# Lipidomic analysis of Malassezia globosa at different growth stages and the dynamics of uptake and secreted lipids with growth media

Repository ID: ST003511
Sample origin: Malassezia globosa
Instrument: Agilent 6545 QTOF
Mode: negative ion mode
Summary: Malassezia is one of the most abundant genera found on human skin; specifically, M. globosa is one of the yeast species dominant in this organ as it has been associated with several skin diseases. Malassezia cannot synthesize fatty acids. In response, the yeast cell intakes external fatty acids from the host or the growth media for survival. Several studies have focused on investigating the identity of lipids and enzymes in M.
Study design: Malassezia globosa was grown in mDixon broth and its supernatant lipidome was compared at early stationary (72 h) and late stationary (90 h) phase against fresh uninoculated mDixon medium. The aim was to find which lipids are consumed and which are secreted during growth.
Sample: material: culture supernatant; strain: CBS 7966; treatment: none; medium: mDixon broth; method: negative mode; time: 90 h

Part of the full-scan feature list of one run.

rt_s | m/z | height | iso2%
1333 | 175.003 | 1.4e3 | -
1333 | 202.019 | 1.3e3 | -
1334 | 134.865 | 1.6e3 | -
1335 | 415.323 | 1.5e3 | -
1336 | 559.324 | 1.0e3 | -
1336 | 265.148 | 1.3e3 | -
1336 | 163.003 | 1.2e3 | -
1336 | 104.001 | 1.1e3 | -
1338 | 559.331 | 1.0e3 | -
1338 | 203.016 | 1.3e3 | -
1338 | 218.032 | 9.2e2 | -
1339 | 573.310 | 9.3e2 | -
1340 | 104.021 | 1.0e3 | -
1340 | 219.028 | 1.0e3 | -
1340 | 461.330 | 9.1e2 | -
1340 | 399.312 | 1.1e3 | -
1341 | 462.314 | 1.3e3 | -
1342 | 335.013 | 1.1e3 | -
1342 | 118.996 | 1.4e3 | -
1342 | 297.154 | 9.3e2 | -
1343 | 312.173 | 1.0e3 | -
1343 | 142.924 | 1.2e3 | -
1344 | 1601.375 | 1.8e3 | -
1344 | 1720.367 | 1.1e3 | -
1344 | 490.318 | 9.5e2 | -
1344 | 486.355 | 9.2e2 | -
1344 | 747.618 | 1.1e3 | -
1344 | 1715.370 | 1.6e3 | -
1345 | 297.048 | 1.5e3 | -
1345 | 530.321 | 1.3e3 | -
1345 | 559.317 | 9.1e2 | -
1346 | 218.031 | 1.0e3 | -
1346 | 415.310 | 1.6e3 | -
1347 | 543.317 | 1.5e3 | -
1347 | 116.928 | 1.4e3 | -
1347 | 146.012 | 1.2e3 | -
1347 | 725.644 | 1.1e3 | -
1347 | 102.005 | 1.3e3 | -
1348 | 371.067 | 9.2e2 | -
1348 | 968.006 | 2.5e3 | -
1348 | 206.014 | 1.0e3 | -
1350 | 532.319 | 1.0e3 | -
1350 | 542.320 | 9.7e2 | -
1350 | 501.307 | 1.1e3 | -
1351 | 234.026 | 9.0e2 | -
1351 | 340.204 | 1.0e3 | -
1351 | 573.310 | 9.4e2 | -
1351 | 415.321 | 1.7e3 | -
1351 | 207.010 | 9.5e2 | -
1352 | 190.019 | 1.1e3 | -
1352 | 531.318 | 2.0e3 | -
1352 | 825.629 | 1.2e3 | -
1353 | 104.001 | 1.4e3 | -
1353 | 461.330 | 9.5e2 | -
1355 | 490.313 | 1.3e3 | -
1355 | 955.971 | 1.3e3 | -
1355 | 756.626 | 1.1e3 | -
1355 | 532.323 | 9.2e2 | -
1356 | 517.321 | 1.5e3 | -
1357 | 572.312 | 9.8e2 | -
1357 | 593.130 | 1.2e3 | -
1357 | 248.961 | 1.2e3 | -
1358 | 1093.734 | 1.1e3 | -
1358 | 207.010 | 1.0e3 | -
1358 | 414.312 | 1.0e3 | -
1359 | 170.832 | 9.4e2 | -
1360 | 446.320 | 1.8e3 | -
1360 | 104.021 | 1.7e3 | -
1360 | 1529.354 | 1.3e3 | -
1360 | 412.312 | 1.2e3 | -
1360 | 415.309 | 2.4e3 | -
1360 | 415.325 | 2.1e3 | -
1361 | 529.464 | 2.3e3 | -
1361 | 461.330 | 2.2e3 | -
1361 | 261.004 | 1.6e3 | -
1361 | 399.312 | 1.4e3 | -
1361 | 413.310 | 2.3e3 | -
1361 | 1602.375 | 2.0e3 | -
1361 | 105.017 | 1.9e3 | -
1361 | 314.080 | 1.6e3 | -
1361 | 201.056 | 1.3e3 | -
1361 | 399.293 | 1.3e3 | -
1361 | 1819.436 | 1.3e3 | -
1361 | 1835.484 | 1.1e3 | 60
1361 | 315.078 | 9.6e2 | -
1361 | 313.218 | 1.8e3 | -
1361 | 134.865 | 1.7e3 | -
1361 | 1605.374 | 1.5e3 | -
1361 | 1528.356 | 1.2e3 | -
1361 | 528.453 | 9.5e2 | -
1361 | 714.628 | 9.3e2 | -
1362 | 453.290 | 2.1e3 | -
1362 | 191.000 | 2.1e3 | -
1362 | 115.002 | 2.0e3 | -
1362 | 431.301 | 1.3e3 | -
1362 | 265.052 | 1.1e3 | -
1362 | 173.061 | 9.8e2 | -
1362 | 474.316 | 2.5e3 | -
1362 | 1603.375 | 2.3e3 | -
1362 | 275.057 | 1.8e3 | -
1362 | 260.008 | 1.5e3 | -
1362 | 289.059 | 1.5e3 | -
1362 | 298.049 | 1.0e3 | -
1362 | 299.045 | 9.7e2 | -
1362 | 200.059 | 9.7e2 | -
1362 | 303.055 | 9.5e2 | -
1362 | 769.582 | 9.3e2 | -
1362 | 272.985 | 9.2e2 | -
1362 | 564.346 | 9.2e2 | -
1362 | 1655.400 | 9.2e2 | -
1362 | 233.009 | 2.5e3 | -
1362 | 371.067 | 2.2e3 | -
1362 | 232.013 | 2.0e3 | -
1362 | 487.362 | 2.0e3 | -
1362 | 502.365 | 1.6e3 | -
1362 | 224.029 | 1.4e3 | -
1362 | 1606.373 | 1.2e3 | -
1362 | 149.009 | 1.1e3 | -
1362 | 305.048 | 1.0e3 | -
1362 | 264.056 | 9.4e2 | -
1362 | 299.202 | 9.2e2 | -
1363 | 607.460 | 1.5e3 | -
1363 | 1601.374 | 1.4e3 | -
1363 | 1530.356 | 1.1e3 | 50
1363 | 369.303 | 1.0e3 | -
1363 | 1527.355 | 9.3e2 | -
1363 | 1604.373 | 2.0e3 | -
1363 | 274.060 | 1.5e3 | -
1363 | 217.051 | 1.0e3 | -
1363 | 1823.438 | 9.5e2 | -
1363 | 428.308 | 9.5e2 | -
1363 | 416.325 | 2.2e3 | -
1363 | 509.317 | 1.7e3 | -
1363 | 444.322 | 1.3e3 | -
1363 | 136.892 | 1.0e3 | -
1364 | 144.052 | 1.6e3 | -
1364 | 713.623 | 1.3e3 | -
1364 | 1455.335 | 9.7e2 | -
1364 | 527.449 | 2.2e3 | -
1364 | 500.365 | 2.0e3 | -
1364 | 418.326 | 1.9e3 | -
1365 | 202.999 | 1.6e3 | -
1365 | 429.303 | 1.6e3 | -
1365 | 294.181 | 1.2e3 | -
1365 | 271.988 | 1.0e3 | -
1365 | 167.037 | 9.6e2 | -
1365 | 995.879 | 1.5e3 | -
1366 | 114.006 | 1.0e3 | -
1366 | 414.329 | 9.2e2 | -
1366 | 116.921 | 9.3e2 | -
1366 | 186.007 | 2.3e3 | -
1366 | 297.154 | 1.0e3 | -
1367 | 770.625 | 9.3e2 | -
1367 | 415.316 | 1.8e3 | -
1368 | 146.992 | 9.7e2 | -
1368 | 769.622 | 1.3e3 | -
1368 | 457.322 | 9.6e2 | -
1368 | 721.455 | 9.7e2 | -
1368 | 247.062 | 9.6e2 | -
1369 | 559.313 | 1.1e3 | -
1369 | 500.309 | 1.1e3 | -
1370 | 257.938 | 9.9e2 | -
1370 | 160.008 | 9.0e2 | -
1370 | 572.311 | 9.5e2 | -
1370 | 490.315 | 9.4e2 | -
1370 | 132.867 | 1.5e3 | -
1371 | 207.010 | 9.1e2 | -
1372 | 204.018 | 1.2e3 | -
1374 | 265.149 | 1.1e3 | -
1374 | 297.048 | 1.7e3 | -
1375 | 1793.387 | 1.8e3 | -
1375 | 104.001 | 9.9e2 | -
1375 | 1789.388 | 1.6e3 | -
1375 | 501.306 | 1.2e3 | -
1376 | 371.067 | 1.0e3 | -
1376 | 533.314 | 9.3e2 | -
1376 | 1794.383 | 1.1e3 | 56
1377 | 1791.388 | 2.2e3 | -
1377 | 1675.392 | 1.9e3 | -
1377 | 443.320 | 1.1e3 | -
1379 | 530.321 | 1.3e3 | -
1379 | 532.319 | 1.1e3 | -
1380 | 118.899 | 1.1e3 | -
1380 | 161.005 | 9.2e2 | -
1380 | 471.382 | 2.2e3 | -
1381 | 175.873 | 1.1e3 | -
1381 | 170.832 | 9.2e2 | -
1382 | 490.312 | 1.1e3 | -
1382 | 139.007 | 1.8e3 | -
1383 | 314.080 | 1.0e3 | -
1383 | 240.061 | 9.2e2 | -
1383 | 165.041 | 2.2e3 | -
1384 | 1131.242 | 1.2e3 | -
1385 | 132.013 | 1.1e3 | -
1386 | 415.321 | 1.6e3 | -
1387 | 163.004 | 1.1e3 | -
1387 | 118.996 | 1.1e3 | -
1387 | 157.012 | 1.0e3 | -
1387 | 763.600 | 9.4e2 | -
1389 | 573.309 | 9.7e2 | -
1390 | 462.313 | 1.3e3 | -
1390 | 825.630 | 9.1e2 | -
1390 | 516.325 | 1.9e3 | -
1390 | 531.318 | 1.9e3 | -
1391 | 146.012 | 1.1e3 | -
1391 | 1028.869 | 1.0e3 | -
1392 | 335.013 | 9.2e2 | -
1392 | 490.319 | 1.2e3 | -
1392 | 513.329 | 1.1e3 | -
1393 | 309.174 | 9.4e2 | -
1394 | 412.313 | 1.2e3 | -
1394 | 415.315 | 1.8e3 | -
1395 | 453.291 | 2.5e3 | -
1395 | 205.014 | 1.8e3 | -
1395 | 232.013 | 1.6e3 | -
1395 | 224.029 | 1.4e3 | -
1395 | 299.202 | 9.9e2 | -
1395 | 165.001 | 9.8e2 | -
1395 | 177.002 | 9.5e2 | -
1395 | 452.296 | 2.1e3 | -
1395 | 275.057 | 1.7e3 | -
1395 | 460.334 | 1.4e3 | -
1395 | 414.311 | 1.3e3 | -
1395 | 157.014 | 1.3e3 | -
1395 | 297.245 | 9.5e2 | -
1395 | 372.067 | 9.3e2 | -
1395 | 713.623 | 1.8e3 | -
1395 | 318.104 | 1.7e3 | -
1395 | 129.021 | 1.3e3 | -
1395 | 217.014 | 9.3e2 | -
1396 | 313.079 | 2.4e3 | -
1396 | 113.003 | 2.1e3 | -
1396 | 313.218 | 2.1e3 | -
1396 | 1677.393 | 2.0e3 | -
1396 | 371.067 | 1.8e3 | -
1396 | 1679.391 | 1.6e3 | 62
1396 | 202.019 | 1.6e3 | -
1396 | 173.061 | 1.3e3 | -
1396 | 567.381 | 1.2e3 | -
1396 | 272.985 | 1.0e3 | -
1396 | 172.065 | 9.1e2 | -
1396 | 133.010 | 2.1e3 | -
1396 | 487.363 | 1.9e3 | -
1396 | 530.468 | 1.8e3 | -
1396 | 114.005 | 1.7e3 | -
1396 | 305.048 | 1.7e3 | -
1396 | 144.052 | 1.5e3 | -
1396 | 240.061 | 1.4e3 | -
1396 | 1176.782 | 1.4e3 | -
1396 | 1603.371 | 1.2e3 | -
1396 | 1675.391 | 1.1e3 | -
1396 | 454.291 | 9.4e2 | -
1396 | 200.059 | 1.3e3 | -
1396 | 274.060 | 1.3e3 | -
1396 | 264.056 | 1.0e3 | -
1396 | 403.269 | 9.1e2 | -
1397 | 607.461 | 1.9e3 | -
1397 | 203.001 | 1.4e3 | -
1397 | 201.056 | 1.4e3 | -
1397 | 260.008 | 1.1e3 | -
1397 | 383.318 | 9.8e2 | -
1397 | 319.100 | 9.8e2 | -
1397 | 149.008 | 9.2e2 | -
1397 | 527.450 | 1.9e3 | -
1397 | 265.052 | 1.5e3 | -
1397 | 156.014 | 1.1e3 | -
1397 | 298.049 | 1.1e3 | -
1397 | 1602.374 | 1.0e3 | -
1397 | 161.005 | 9.6e2 | -
1397 | 115.002 | 2.2e3 | -
1397 | 764.603 | 1.3e3 | -
1397 | 1605.373 | 1.3e3 | 49
1397 | 510.319 | 1.1e3 | -
1397 | 339.328 | 9.3e2 | -
1397 | 543.444 | 9.2e2 | -
1398 | 1678.394 | 2.0e3 | -
1398 | 261.004 | 1.8e3 | -
1398 | 205.053 | 1.7e3 | -
1398 | 304.051 | 1.7e3 | -
1398 | 289.058 | 1.5e3 | -
1398 | 247.062 | 1.3e3 | -
1398 | 104.021 | 2.0e3 | -
1398 | 1676.393 | 1.8e3 | -
1398 | 202.002 | 1.1e3 | -
1398 | 504.300 | 9.5e2 | -
1398 | 509.318 | 2.2e3 | -
1398 | 431.301 | 1.5e3 | -
1398 | 217.054 | 1.1e3 | -
1399 | 500.365 | 2.0e3 | -
1399 | 416.324 | 2.0e3 | -
1399 | 399.313 | 1.6e3 | -
1399 | 104.001 | 1.2e3 | -
1399 | 129.006 | 1.1e3 | -
1399 | 1604.372 | 1.0e3 | -
1399 | 157.015 | 1.6e3 | -
1399 | 444.322 | 1.3e3 | -
1399 | 529.320 | 9.7e2 | -
1399 | 128.998 | 2.0e3 | -
1400 | 461.330 | 2.4e3 | -
1400 | 429.303 | 1.7e3 | -
1400 | 242.177 | 1.1e3 | -
1400 | 557.365 | 9.3e2 | -
1400 | 415.318 | 2.0e3 | -
1400 | 399.294 | 1.3e3 | -
1401 | 202.999 | 1.4e3 | -
1401 | 413.309 | 2.5e3 | -
1401 | 104.001 | 9.6e2 | -
1401 | 448.316 | 9.5e2 | -
1401 | 755.625 | 1.6e3 | -
1401 | 414.328 | 1.3e3 | -
1402 | 102.005 | 1.5e3 | -
1402 | 460.334 | 1.3e3 | -
1402 | 769.622 | 1.1e3 | -
1404 | 118.996 | 9.8e2 | -
1405 | 265.148 | 1.5e3 | -
1405 | 139.007 | 1.7e3 | -
1405 | 559.331 | 9.2e2 | -
1406 | 1749.410 | 2.4e3 | -
1406 | 1863.403 | 1.4e3 | -
1406 | 501.307 | 9.3e2 | -
1406 | 559.314 | 1.0e3 | -
1406 | 371.067 | 1.3e3 | -
1407 | 461.331 | 9.4e2 | -
1407 | 472.385 | 9.3e2 | -
1408 | 175.874 | 9.5e2 | -
1408 | 559.325 | 9.6e2 | -
1409 | 203.016 | 1.5e3 | -
1409 | 458.312 | 9.8e2 | -
1410 | 257.937 | 1.1e3 | -
1410 | 246.066 | 1.0e3 | -
1411 | 543.317 | 1.6e3 | -
1411 | 104.000 | 1.0e3 | -
1411 | 340.205 | 1.0e3 | -
1412 | 573.309 | 1.1e3 | -
1414 | 415.314 | 1.6e3 | -
1414 | 544.320 | 1.0e3 | -
1414 | 572.313 | 1.4e3 | -
1414 | 217.053 | 1.0e3 | -
1414 | 297.154 | 9.5e2 | -
1415 | 709.648 | 9.1e2 | -
1415 | 558.316 | 1.0e3 | -
1416 | 118.996 | 1.3e3 | -
1417 | 503.323 | 1.0e3 | -
1417 | 129.003 | 9.1e2 | -
1418 | 162.007 | 1.1e3 | -
1419 | 165.041 | 1.9e3 | -
1419 | 219.029 | 9.5e2 | -
1419 | 530.320 | 1.5e3 | -
1419 | 416.321 | 1.2e3 | -
1419 | 559.311 | 1.1e3 | -
1419 | 146.012 | 1.0e3 | -
1419 | 312.173 | 9.4e2 | -
1420 | 461.330 | 9.3e2 | -
1420 | 161.004 | 1.0e3 | -
1420 | 516.324 | 1.6e3 | -
1421 | 1033.914 | 9.4e2 | -
1421 | 531.318 | 1.8e3 | -
1421 | 175.004 | 1.6e3 | -
1421 | 532.318 | 1.1e3 | -
1422 | 326.189 | 1.4e3 | -
1422 | 129.021 | 9.7e2 | -
1423 | 415.311 | 1.8e3 | -
1423 | 501.307 | 1.2e3 | -
1423 | 462.314 | 1.1e3 | -
1423 | 559.328 | 9.6e2 | -
1423 | 118.899 | 9.2e2 | -
1424 | 142.925 | 1.2e3 | -
1424 | 443.321 | 9.9e2 | -
1425 | 558.313 | 9.2e2 | -
1426 | 186.007 | 2.5e3 | -
1426 | 157.010 | 1.1e3 | -
1426 | 233.009 | 2.5e3 | -
1426 | 247.062 | 1.2e3 | -
1426 | 136.891 | 1.2e3 | -
1426 | 475.309 | 9.8e2 | -
1426 | 510.319 | 9.2e2 | -
1427 | 428.272 | 1.9e3 | -
1427 | 713.623 | 1.3e3 | -
1427 | 200.059 | 1.3e3 | -
1427 | 543.444 | 1.1e3 | -
1427 | 566.383 | 2.2e3 | -
1427 | 261.004 | 1.5e3 | -
1427 | 165.001 | 1.4e3 | -
1427 | 529.321 | 1.0e3 | -
1427 | 428.307 | 1.0e3 | -
1427 | 241.057 | 1.5e3 | -
1427 | 764.603 | 1.4e3 | -
1427 | 156.014 | 1.1e3 | -
1427 | 1676.393 | 9.3e2 | -
1427 | 299.261 | 9.3e2 | -
1428 | 104.021 | 1.7e3 | -
1428 | 314.080 | 1.6e3 | -
1428 | 129.021 | 1.4e3 | -
1428 | 201.056 | 1.3e3 | -
1428 | 460.334 | 1.2e3 | -
1428 | 225.026 | 1.1e3 | -
1428 | 1751.411 | 1.9e3 | -
1428 | 304.051 | 1.5e3 | -
1428 | 265.052 | 1.5e3 | -
1428 | 431.301 | 1.1e3 | -
